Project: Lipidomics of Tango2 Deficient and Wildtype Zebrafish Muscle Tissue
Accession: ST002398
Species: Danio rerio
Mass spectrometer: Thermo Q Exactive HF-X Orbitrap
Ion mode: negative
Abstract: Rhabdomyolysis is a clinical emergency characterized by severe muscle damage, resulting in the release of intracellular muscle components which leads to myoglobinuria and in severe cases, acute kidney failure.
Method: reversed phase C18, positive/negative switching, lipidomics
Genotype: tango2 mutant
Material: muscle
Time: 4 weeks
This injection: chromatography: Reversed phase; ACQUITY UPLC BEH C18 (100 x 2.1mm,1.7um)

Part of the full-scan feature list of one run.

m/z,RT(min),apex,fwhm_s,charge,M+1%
1479.0190,17.14,2.5e5,22,-,-
539.0316,17.14,2.3e5,71,-,-
1180.2324,17.16,3.4e5,10,-,-
540.7893,17.16,3.1e5,188,-,-
235.9259,17.16,2.2e5,15,-,-
850.5649,17.16,2.1e5,12,-,-
729.6182,17.18,9.7e5,109,-,-
1365.9797,17.18,3.7e5,56,-,-
532.7997,17.18,2.8e5,57,-,-
735.5837,17.21,4.3e5,114,-,-
745.4824,17.21,2.6e5,41,-,-
541.0274,17.21,2.2e5,14,-,-
218.8663,17.23,5.1e5,21,-,-
863.5451,17.25,1.0e6,15,-,-
245.0795,17.25,3.3e5,33,-,-
923.1643,17.25,2.4e5,33,-,-
899.9575,17.25,2.3e5,21,-,-
748.5023,17.28,3.7e5,106,-,-
266.1513,17.28,3.5e5,50,-,-
305.0024,17.28,2.2e5,27,-,-
325.1845,17.30,7.6e5,139,-,-
673.4835,17.30,3.4e5,80,-,-
558.0386,17.30,2.5e5,18,-,-
1473.9793,17.30,2.4e5,18,-,-
697.4821,17.30,2.1e5,18,-,-
705.4861,17.32,3.0e5,67,-,-
855.0933,17.32,2.7e5,22,-,-
599.0488,17.32,2.3e5,18,-,-
704.4757,17.34,3.0e5,73,-,-
494.1063,17.37,6.2e5,34,-,-
731.5041,17.37,3.5e5,36,-,-
695.4672,17.37,3.0e5,109,-,-
390.8705,17.37,2.9e5,113,-,-
283.0002,17.37,2.2e5,17,-,-
299.8663,17.39,6.8e5,107,-,-
204.9401,17.39,6.5e5,86,-,-
1404.0020,17.39,2.3e5,22,-,-
491.0491,17.41,2.3e5,79,-,-
261.8925,17.44,6.7e5,132,-,-
863.6164,17.44,3.8e5,24,-,-
201.9405,17.44,3.2e5,32,-,-
791.4684,17.44,2.6e5,23,-,-
839.0896,17.46,3.6e5,92,-,-
749.5138,17.46,3.0e5,27,-,-
492.1095,17.49,5.2e5,33,-,-
1075.0778,17.49,2.8e5,22,-,-
205.8394,17.51,5.3e5,104,-,-
878.0793,17.53,3.1e5,20,-,-
496.1030,17.56,2.5e5,88,-,-
301.6738,17.58,3.6e5,13,-,-
519.0260,17.58,2.5e5,27,-,-
203.9407,17.58,2.3e5,67,-,-
495.1076,17.58,2.2e5,13,-,-
863.5938,17.63,3.5e5,9,-,-
206.9422,17.63,2.4e5,85,-,-
257.0025,17.63,2.2e5,27,-,-
610.0373,17.65,2.4e5,9,-,-
341.1088,17.68,2.7e5,53,-,-
665.2159,17.68,2.3e5,13,-,-
878.4992,17.70,3.2e5,56,-,-
809.0990,17.70,2.4e5,18,-,-
599.0501,17.73,2.4e5,7,-,-
545.1732,17.73,2.4e5,22,-,-
344.9963,17.73,2.1e5,39,-,-
235.9258,17.75,2.4e5,36,-,-
248.9957,17.75,2.2e5,13,-,-
218.8699,17.80,5.9e5,19,-,-
299.9190,17.80,4.0e5,32,-,-
786.5306,17.80,3.1e5,35,-,-
810.5314,17.80,2.9e5,25,-,-
837.5498,17.82,4.6e5,18,-,-
405.0152,17.82,2.4e5,21,-,-
919.1682,17.85,2.8e5,49,-,-
491.0481,17.85,2.2e5,22,-,-
301.6746,17.87,5.0e5,6,-,-
745.4822,17.90,2.4e5,22,-,-
861.6231,17.92,2.6e5,24,-,-
855.0946,17.95,2.5e5,13,-,-
207.8365,18.00,7.5e5,60,-,-
201.8018,18.00,7.0e5,13,-,-
923.1640,18.02,2.2e5,25,-,-
218.8742,18.05,6.1e5,17,-,-
806.5883,18.07,2.5e5,14,-,-
680.0286,18.09,2.2e5,28,-,-
744.5572,18.12,7.4e5,20,1,40
790.5420,18.12,7.0e5,26,-,-
301.6892,18.12,3.4e5,9,-,-
762.5094,18.12,3.2e5,12,-,-
804.5779,18.17,1.0e6,33,1,56
832.6106,18.17,2.9e5,32,-,-
325.1842,18.19,2.4e5,22,-,-
218.8663,18.21,5.1e5,17,-,-
864.5179,18.21,3.4e5,32,-,-
878.0796,18.21,2.7e5,14,-,-
599.0490,18.21,2.3e5,11,-,-
863.5569,18.24,7.4e5,25,-,-
828.5781,18.24,3.4e5,35,-,-
802.5638,18.26,4.4e5,32,-,-
861.6130,18.29,2.4e5,10,-,-
862.6092,18.31,1.2e6,14,-,-
863.6019,18.33,4.5e5,36,-,-
851.5653,18.33,3.7e5,35,-,-
906.1891,18.33,3.4e5,41,-,-
826.5614,18.36,4.8e5,35,1,36
824.5469,18.36,3.0e5,32,-,-
850.5641,18.43,6.2e5,41,-,-
766.5425,18.43,3.9e5,36,-,-
800.5469,18.43,3.5e5,29,-,-
861.6010,18.43,2.5e5,9,-,-
218.8705,18.48,9.4e5,28,-,-
923.1644,18.50,2.5e5,21,-,-
862.6230,18.52,9.8e5,10,-,-
919.1670,18.55,2.9e5,35,-,-
839.0898,18.55,2.7e5,53,-,-
862.5417,18.55,2.3e5,10,-,-
440.9960,18.58,3.1e5,65,-,-
540.0373,18.58,2.8e5,35,-,-
245.0793,18.58,2.1e5,15,-,-
863.6209,18.60,4.2e5,10,-,-
861.6239,18.60,2.9e5,10,-,-
218.8777,18.63,4.4e5,27,-,-
452.0239,18.63,2.6e5,12,-,-
539.0310,18.68,2.5e5,19,-,-
266.1513,18.68,2.3e5,16,-,-
680.0284,18.68,2.2e5,44,-,-
612.0396,18.70,2.6e5,57,-,-
491.0484,18.70,2.3e5,34,-,-
223.0281,18.73,2.4e5,31,-,-
863.5521,18.80,8.9e5,13,-,-
218.8636,18.80,2.4e5,24,-,-
867.0852,18.90,2.1e5,19,-,-
218.8737,18.97,5.6e5,18,-,-
878.0803,18.97,2.2e5,21,-,-
341.0026,19.00,2.3e5,12,-,-
227.7953,19.02,2.3e5,57,-,-
540.0374,19.07,2.3e5,24,-,-
850.5652,19.10,3.3e5,15,-,-
862.5860,19.12,8.5e5,9,-,-
265.8507,19.15,3.1e5,55,-,-
612.0400,19.15,2.3e5,10,-,-
793.0640,19.17,2.3e5,19,-,-
862.6311,19.22,8.8e5,30,-,-
862.5368,19.22,3.2e5,22,-,-
218.8708,19.24,6.6e5,28,-,-
864.5393,19.34,4.3e5,44,-,-
1075.0772,19.34,2.8e5,121,-,-
862.5236,19.36,3.2e5,16,-,-
839.0799,19.36,2.2e5,9,-,-
201.8346,19.43,3.0e5,54,-,-
461.0026,19.46,3.8e5,63,-,-
863.6189,19.50,5.0e5,27,-,-
861.0552,19.50,2.4e5,15,-,-
862.5456,19.52,3.1e5,13,-,-
1365.9801,19.54,2.9e5,93,-,-
911.1448,19.59,2.3e5,35,-,-
209.8335,19.61,2.5e5,34,-,-
680.0282,19.69,2.5e5,31,-,-
245.0794,19.69,2.2e5,22,-,-
319.8171,19.73,3.1e5,19,-,-
266.1513,19.76,2.2e5,20,-,-
491.0484,19.78,2.4e5,61,-,-
460.1548,19.78,2.2e5,8,-,-
855.0925,19.80,3.5e5,65,-,-
